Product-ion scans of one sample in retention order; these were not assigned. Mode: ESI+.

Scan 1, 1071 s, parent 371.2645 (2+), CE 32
57.0702; 2 / 60.0811; 3 / 81.0702; 2 / 86.0966; 15 / 93.0698; 3 / 95.0857; 3 / 104.1072; 3 / 125.0002; 8 / 162.9473; 3 / 180.9588; 3 / 184.0736; 100 / 185.0775; 4 / 202.8742; 7 / 218.8696; 4 / 220.8842; 3 / 236.0592; 2 / 256.0059; 4 / 258.0054; 3 / 259.0006; 5 / 264.2695; 7 / 272.9904; 2 / 286.1448; 3 / 292.9236; 3 / 293.1522; 18 / 293.6541; 4 / 294.1611; 5 / 300.1626; 5 / 304.9408; 12 / 310.9347; 6 / 312.2979; 3 / 322.9520; 13 / 324.9461; 4 / 328.9425; 2 / 362.2590; 12 / 362.7607; 3 / 371.2592; 27

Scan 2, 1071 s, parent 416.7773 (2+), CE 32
86.0967; 15 / 91.0540; 6 / 125.0026; 7 / 133.8415; 4 / 184.0736; 100 / 185.0768; 6 / 256.0031; 10 / 264.2678; 12 / 293.1508; 24 / 293.6564; 6 / 294.1601; 12 / 300.1589; 8 / 369.7483; 8 / 370.2437; 47 / 370.7466; 15 / 371.2479; 33 / 371.7485; 30 / 380.2458; 9 / 380.7511; 4 / 407.2675; 5

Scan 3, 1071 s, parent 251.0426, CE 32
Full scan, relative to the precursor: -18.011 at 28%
57.9352; 20 / 59.0492; 19 / 98.9846; 100 / 116.9848; 14 / 143.0015; 12 / 158.9926; 14 / 161.0122; 26 / 173.0117; 31 / 184.0728; 13 / 191.0260; 15 / 210.8752; 24 / 219.0184; 27

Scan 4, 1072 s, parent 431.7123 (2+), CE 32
68.6246; 10 / 69.0133; 11 / 86.0956; 20 / 184.0740; 73 / 272.9899; 15 / 302.7716; 17 / 371.7446; 25 / 431.7108; 100

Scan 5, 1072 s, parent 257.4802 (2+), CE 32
83.9974; 12 / 87.8656; 11 / 104.1076; 18 / 106.8549; 12 / 125.0266; 46 / 140.0694; 38 / 145.9673; 15 / 166.9465; 13 / 180.9598; 56 / 182.9418; 18 / 194.9792; 42 / 196.9560; 74 / 202.8876; 34 / 210.9721; 100 / 217.8808; 35 / 218.8821; 48 / 224.9881; 32 / 228.9811; 17

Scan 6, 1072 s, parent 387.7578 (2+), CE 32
57.0702; 4 / 60.0811; 3 / 67.0543; 2 / 79.0543; 3 / 81.0700; 2 / 86.0964; 14 / 93.0695; 3 / 95.0855; 2 / 104.1068; 3 / 124.9999; 6 / 184.0735; 100 / 185.0767; 4 / 259.0014; 12 / 264.2697; 7 / 277.0140; 2 / 286.1420; 2 / 286.6461; 2 / 287.1502; 3 / 293.1519; 21 / 293.6532; 7 / 294.1559; 13 / 294.6584; 3 / 295.1599; 2 / 300.1595; 6 / 301.1580; 2 / 362.2623; 2 / 370.7389; 7 / 371.2487; 24 / 371.7461; 36 / 372.2455; 13 / 380.7488; 5 / 381.2525; 3 / 387.7548; 5 / 496.2469; 6

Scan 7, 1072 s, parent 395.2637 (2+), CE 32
57.0702; 5 / 67.0544; 4 / 69.0700; 2 / 71.0855; 3 / 79.0542; 5 / 81.0700; 4 / 86.0964; 9 / 93.0701; 6 / 95.0858; 4 / 104.1070; 5 / 107.0856; 3 / 109.1016; 3 / 121.1018; 4 / 135.1164; 3 / 184.0736; 27 / 196.9286; 4 / 214.9408; 3 / 237.9915; 3 / 247.1278; 4 / 251.1307; 2 / 255.0063; 4 / 256.0033; 33 / 260.1360; 3 / 264.2686; 8 / 369.7473; 18 / 370.2455; 100 / 370.7470; 32 / 378.7524; 2 / 379.2510; 8 / 379.7534; 3 / 386.2581; 11 / 386.7598; 4 / 416.1658; 2 / 434.1757; 10 / 493.2477; 8 / 511.2601; 3

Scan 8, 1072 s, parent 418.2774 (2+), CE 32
86.0967; 10 / 93.0705; 2 / 95.0851; 2 / 104.1069; 3 / 121.1016; 2 / 124.9993; 5 / 184.0735; 100 / 185.0760; 4 / 256.0022; 3 / 259.0013; 5 / 264.2696; 4 / 265.2670; 2 / 286.1375; 2 / 293.1524; 17 / 293.6538; 6 / 294.1554; 14 / 294.6551; 3 / 295.1555; 4 / 300.1580; 4 / 300.6606; 2 / 301.1591; 3 / 345.1971; 2 / 370.7430; 16 / 371.2454; 35 / 371.7458; 35 / 372.2457; 16 / 372.7429; 4 / 373.2394; 2 / 380.2515; 8 / 380.7507; 11 / 381.2505; 4 / 387.2562; 3 / 387.7596; 5 / 388.2532; 3 / 496.2395; 3 / 558.4099; 3

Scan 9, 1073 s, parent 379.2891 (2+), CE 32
57.0700; 6 / 67.0548; 9 / 79.0543; 6 / 81.0697; 9 / 83.0857; 6 / 86.0968; 13 / 93.0704; 12 / 95.0866; 9 / 104.1075; 14 / 109.1018; 6 / 121.1021; 6 / 184.0738; 41 / 196.9316; 8 / 203.3155; 5 / 224.0533; 6 / 237.9957; 7 / 240.1591; 8 / 255.0087; 9 / 256.0020; 44 / 260.1366; 10 / 264.2682; 10 / 354.2741; 13 / 363.2766; 20 / 363.7785; 13 / 369.7486; 19 / 370.2457; 100 / 370.7438; 42 / 372.2838; 21 / 372.7764; 8 / 386.2534; 6 / 434.1781; 11 / 461.2982; 11 / 462.3069; 6 / 479.3131; 8 / 493.2545; 11 / 588.4081; 6

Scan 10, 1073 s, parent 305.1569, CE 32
51.9404; 10 / 67.9351; 16 / 83.9301; 3 / 84.9378; 6 / 102.9478; 3 / 118.9430; 2 / 144.9591; 2 / 183.8555; 2 / 184.8631; 3 / 185.8696; 3 / 200.8572; 3 / 201.8654; 20 / 202.8734; 46 / 203.8795; 14 / 204.8820; 2 / 215.8810; 2 / 216.8910; 8 / 217.8605; 4 / 218.8680; 55 / 219.8751; 20 / 220.8838; 73 / 220.9331; 3 / 221.8842; 7 / 222.8896; 2 / 230.8693; 6 / 232.8840; 5 / 234.9008; 13 / 236.8783; 3 / 242.9055; 9 / 248.8760; 3 / 272.9544; 3 / 276.9491; 2 / 290.9621; 20 / 291.9617; 2 / 302.8155; 2 / 305.1575; 100

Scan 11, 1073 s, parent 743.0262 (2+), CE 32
104.1070; 47 / 146.9816; 41 / 162.9564; 21 / 184.0735; 34 / 206.0551; 29 / 223.5230; 7 / 258.0051; 16 / 259.0007; 19 / 264.2688; 37 / 355.1535; 9 / 460.1915; 7 / 462.1913; 9 / 463.1878; 19 / 473.7703; 8 / 474.2721; 11 / 482.2675; 6 / 482.7734; 21 / 483.2746; 31 / 483.7749; 10 / 519.2547; 6 / 521.2650; 98 / 522.2637; 100 / 523.2628; 25 / 542.4911; 93 / 543.4921; 25 / 559.4567; 8 / 666.4850; 93 / 667.4861; 23 / 683.4583; 45 / 684.4525; 8 / 725.5573; 100 / 726.5562; 28 / 743.0204; 42 / 759.4973; 12 / 760.4985; 11 / 761.4875; 6

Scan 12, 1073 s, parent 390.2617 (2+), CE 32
65.0417; 13 / 79.0545; 17 / 86.0966; 24 / 93.0695; 15 / 104.1071; 18 / 184.0725; 100 / 236.9662; 21 / 238.0390; 15 / 264.2719; 22 / 282.9367; 30 / 296.0385; 36 / 296.1445; 28 / 300.9427; 21 / 302.7961; 19 / 373.7457; 18 / 376.9225; 26 / 685.9202; 17

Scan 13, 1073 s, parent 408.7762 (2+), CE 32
57.0698; 15 / 62.3271; 15 / 81.0699; 23 / 86.0963; 29 / 95.0854; 21 / 174.0437; 18 / 180.0458; 50 / 184.0741; 100 / 264.2699; 19 / 333.7115; 16 / 344.2769; 22 / 367.7474; 22 / 370.2452; 72 / 376.7564; 35 / 386.2637; 23 / 532.2621; 18

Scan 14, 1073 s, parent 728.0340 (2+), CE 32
146.9819; 23 / 147.9851; 3 / 148.9861; 3 / 504.5046; 2 / 542.4911; 11 / 543.4946; 28 / 544.4977; 83 / 545.5002; 5 / 667.4889; 16 / 668.4903; 100 / 669.4915; 9

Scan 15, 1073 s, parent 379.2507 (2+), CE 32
57.0701; 8 / 67.0541; 8 / 69.0699; 5 / 71.0856; 5 / 79.0540; 6 / 81.0698; 9 / 83.0853; 5 / 86.0965; 14 / 93.0697; 12 / 95.0857; 10 / 104.1070; 13 / 107.0855; 5 / 109.1008; 6 / 121.1013; 7 / 184.0733; 27 / 196.9296; 5 / 240.1566; 5 / 247.1265; 5 / 255.0046; 8 / 256.0034; 43 / 260.1350; 8 / 264.2702; 12 / 350.4100; 6 / 354.2715; 6 / 363.2744; 23 / 363.7788; 7 / 369.7480; 21 / 370.2456; 100 / 370.7474; 33 / 372.2791; 16 / 372.7829; 5 / 386.2581; 11 / 434.1729; 12 / 461.2947; 6 / 479.3083; 5 / 493.2488; 8

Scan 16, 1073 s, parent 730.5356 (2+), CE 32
104.1071; 32 / 124.9999; 4 / 184.0735; 74 / 211.0326; 20 / 256.0027; 7 / 264.2683; 34 / 265.2727; 4 / 280.2631; 13 / 302.9135; 4 / 320.9231; 4 / 335.9710; 6 / 361.9860; 13 / 432.2432; 11 / 432.7459; 4 / 460.1910; 9 / 461.7784; 34 / 462.2816; 10 / 470.2813; 15 / 470.7841; 47 / 471.2834; 12 / 502.4992; 22 / 503.4995; 5 / 519.2634; 11 / 520.5084; 24 / 521.2601; 4 / 521.5103; 4 / 698.4254; 5 / 700.9937; 5 / 721.5330; 9 / 722.0250; 6 / 730.5370; 100 / 804.3998; 6 / 863.4801; 5 / 880.5016; 4 / 881.4857; 15 / 882.4808; 4

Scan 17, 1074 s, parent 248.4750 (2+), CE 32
57.0699; 18 / 80.6378; 14 / 99.0808; 16 / 115.0762; 20 / 146.9757; 44 / 147.9914; 25 / 159.0655; 70 / 186.0075; 33 / 188.0238; 77 / 189.0082; 29 / 202.0334; 21 / 203.0255; 24 / 216.0204; 16 / 216.5392; 16 / 217.0108; 22 / 220.0430; 25 / 220.4460; 36 / 227.4517; 100 / 227.9528; 36 / 229.4509; 28 / 233.1531; 28 / 234.0280; 45 / 235.0197; 22 / 236.4578; 25 / 289.9211; 28

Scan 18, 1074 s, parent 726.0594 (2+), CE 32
146.9818; 26 / 280.2632; 2 / 502.4976; 3 / 520.5079; 2 / 542.4910; 100 / 543.4941; 22 / 666.4838; 94 / 667.4858; 21

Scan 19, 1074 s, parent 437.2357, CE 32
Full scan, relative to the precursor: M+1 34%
86.0963; 5 / 184.0733; 11 / 203.8808; 2 / 218.8683; 2 / 219.8723; 2 / 259.0041; 3 / 288.7979; 2 / 300.9935; 2 / 302.7954; 4 / 372.9488; 2 / 437.2371; 100

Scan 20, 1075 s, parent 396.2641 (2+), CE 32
57.0701; 5 / 71.0856; 3 / 81.0698; 3 / 86.0965; 14 / 93.0702; 3 / 95.0859; 3 / 104.1072; 3 / 125.0007; 5 / 159.1264; 2 / 184.0736; 100 / 185.0766; 3 / 256.0020; 4 / 258.0040; 3 / 259.0020; 9 / 264.2686; 5 / 286.1420; 3 / 293.1519; 22 / 293.6542; 5 / 294.1606; 12 / 300.1599; 7 / 311.2094; 3 / 370.2441; 2 / 370.7440; 21 / 371.2461; 32 / 371.7448; 50 / 380.2583; 5 / 380.7495; 13 / 387.7521; 5 / 396.2663; 3 / 496.2441; 7 / 558.4143; 3

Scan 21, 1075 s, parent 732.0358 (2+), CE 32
104.1070; 13 / 124.9996; 7 / 146.9822; 11 / 148.9872; 2 / 184.0735; 100 / 185.0780; 5 / 258.0033; 4 / 259.0001; 2 / 264.2669; 10 / 280.2653; 5 / 433.7348; 3 / 462.7779; 3 / 463.2930; 3 / 471.2847; 2 / 471.7859; 6 / 472.2878; 8 / 472.7805; 3 / 502.4965; 7 / 520.5112; 9 / 521.2644; 14 / 521.5258; 2 / 522.2634; 12 / 523.2782; 3 / 526.4894; 2 / 548.4630; 4 / 672.4623; 9 / 703.5743; 2 / 723.0237; 4 / 723.5142; 3 / 732.0286; 29 / 759.5037; 4 / 760.4908; 2 / 884.4777; 5

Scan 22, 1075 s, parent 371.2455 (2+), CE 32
67.9353; 6 / 86.0967; 10 / 184.0735; 74 / 184.8640; 6 / 202.8735; 59 / 203.8793; 8 / 218.8683; 27 / 219.8711; 6 / 220.8845; 30 / 230.8679; 8 / 264.2681; 7 / 274.9148; 7 / 285.0123; 6 / 286.9346; 13 / 292.9201; 19 / 293.1509; 14 / 304.9414; 94 / 305.9415; 10 / 310.9336; 50 / 311.2957; 33 / 312.2980; 11 / 318.9590; 8 / 322.9517; 100 / 323.9546; 13 / 324.9475; 27 / 328.9427; 15 / 335.3919; 6 / 336.9698; 15 / 340.9625; 7 / 342.4098; 6 / 342.8871; 12 / 342.9622; 10 / 343.3993; 6 / 349.9054; 7 / 360.8950; 5 / 362.2628; 14

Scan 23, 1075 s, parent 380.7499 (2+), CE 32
57.8171; 12 / 86.0958; 21 / 100.1121; 73 / 184.0728; 100 / 224.9599; 14 / 302.7738; 18 / 371.2431; 14 / 371.7419; 20 / 380.7479; 22 / 629.7173; 14

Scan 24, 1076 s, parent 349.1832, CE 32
64.9776; 1 / 139.0154; 1 / 200.8779; 4 / 214.8950; 1 / 216.8767; 4 / 218.8908; 5 / 272.9814; 7 / 302.9471; 6 / 316.3754; 1 / 320.9597; 7 / 349.1826; 100

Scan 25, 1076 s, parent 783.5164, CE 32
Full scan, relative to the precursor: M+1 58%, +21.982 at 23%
79.9395; 4 / 86.0967; 52 / 124.9998; 8 / 146.9818; 69 / 184.0736; 100 / 184.1089; 9 / 185.0775; 7 / 264.2684; 7 / 302.8041; 10 / 424.8801; 8 / 519.6546; 6 / 542.4913; 85 / 564.8692; 10 / 578.8858; 9 / 579.8839; 6 / 654.6131; 7 / 655.5846; 6 / 666.4812; 42 / 725.5641; 57

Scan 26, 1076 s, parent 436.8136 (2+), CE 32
67.9825; 6 / 86.0961; 20 / 92.6506; 6 / 93.0696; 6 / 104.1062; 7 / 184.0736; 100 / 208.4982; 5 / 208.8838; 6 / 259.0014; 12 / 293.1502; 14 / 294.1544; 7 / 300.1616; 6 / 302.7857; 6 / 426.7996; 8 / 427.3081; 23 / 427.8105; 29 / 428.3035; 10 / 436.8148; 11

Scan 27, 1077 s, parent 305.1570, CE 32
51.9403; 7 / 67.9350; 12 / 68.9424; 2 / 71.0488; 1 / 83.9298; 1 / 84.9375; 4 / 102.9483; 3 / 167.8597; 1 / 183.8557; 2 / 184.8630; 2 / 185.8700; 2 / 201.8659; 13 / 202.8733; 31 / 203.8795; 10 / 215.8823; 1 / 216.8894; 6 / 217.8584; 3 / 218.8681; 39 / 219.8753; 13 / 220.8841; 49 / 221.8843; 5 / 230.8678; 4 / 232.8837; 3 / 234.8997; 8 / 236.8795; 2 / 242.9059; 7 / 248.8753; 2 / 258.8423; 1 / 259.1414; 2 / 272.9524; 2 / 276.8548; 2 / 276.9505; 1 / 277.8527; 2 / 290.9629; 14 / 291.9660; 1 / 305.1581; 100

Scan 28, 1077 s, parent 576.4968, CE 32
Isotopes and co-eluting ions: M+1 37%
64.0505; 3 / 64.0591; 1 / 144.1115; 1 / 576.4968; 100

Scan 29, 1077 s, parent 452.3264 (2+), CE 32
67.0544; 2 / 79.0547; 3 / 81.0701; 3 / 86.0965; 13 / 93.0702; 4 / 95.0857; 3 / 104.1069; 4 / 124.9999; 5 / 184.0735; 100 / 185.0781; 3 / 256.0023; 5 / 258.0049; 3 / 259.0018; 9 / 264.2691; 8 / 277.0148; 2 / 286.1451; 3 / 293.1524; 20 / 293.6549; 5 / 294.1593; 16 / 294.6620; 2 / 300.1621; 5 / 300.6613; 2 / 301.1653; 2 / 426.8068; 20 / 427.3091; 29 / 427.8075; 51 / 436.3198; 5 / 436.8130; 15 / 443.3194; 3 / 443.8218; 7 / 608.3765; 6 / 670.5370; 3

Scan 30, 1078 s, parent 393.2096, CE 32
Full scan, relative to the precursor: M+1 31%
60.0587; 1 / 86.0967; 1 / 149.0606; 2 / 184.0742; 10 / 349.4109; 1 / 384.7558; 2 / 393.2076; 100

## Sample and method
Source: Homo sapiens
MS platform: Thermo Q Exactive HF-X Orbitrap
Birth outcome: Live birth
Material: seminal plasma
Clinical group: low semen quality
This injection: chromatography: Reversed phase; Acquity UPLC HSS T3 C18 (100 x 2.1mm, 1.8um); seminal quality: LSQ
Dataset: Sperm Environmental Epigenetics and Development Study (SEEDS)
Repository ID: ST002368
